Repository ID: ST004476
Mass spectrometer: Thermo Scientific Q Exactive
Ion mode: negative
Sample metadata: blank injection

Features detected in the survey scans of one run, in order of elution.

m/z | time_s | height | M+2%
157.035 | 389 | 2.2e4 | -
106.024 | 389 | 8.1e4 | -
197.082 | 390 | 2.1e4 | -
119.077 | 391 | 1.5e5 | -
140.964 | 391 | 1.4e5 | -
238.969 | 391 | 2.4e4 | -
284.029 | 392 | 2.4e4 | -
235.979 | 392 | 2.1e4 | -
299.201 | 392 | 2.0e4 | -
135.045 | 392 | 1.0e5 | -
272.935 | 392 | 4.2e4 | -
140.966 | 392 | 3.7e4 | -
125.097 | 392 | 2.4e4 | -
225.943 | 393 | 4.1e4 | -
325.942 | 393 | 2.4e4 | -
215.051 | 393 | 2.0e4 | -
268.904 | 394 | 2.4e4 | -
188.914 | 394 | 2.2e4 | -
74.994 | 394 | 2.2e4 | -
160.061 | 395 | 2.0e4 | -
149.047 | 396 | 3.1e4 | -
152.046 | 396 | 2.1e4 | -
225.926 | 397 | 3.0e4 | -
232.975 | 397 | 6.6e4 | -
119.020 | 397 | 2.4e4 | -
155.046 | 397 | 2.3e4 | -
187.134 | 397 | 2.3e4 | -
119.054 | 397 | 2.1e4 | -
206.974 | 398 | 5.2e4 | -
91.030 | 398 | 2.8e4 | -
251.148 | 398 | 2.0e4 | -
205.997 | 398 | 2.0e4 | -
286.003 | 398 | 7.0e4 | -
156.998 | 398 | 6.7e4 | -
143.915 | 400 | 1.5e5 | -
140.966 | 400 | 3.0e4 | -
164.964 | 400 | 2.4e4 | -
157.036 | 400 | 2.3e4 | -
159.971 | 400 | 2.0e4 | -
285.026 | 401 | 3.2e4 | -
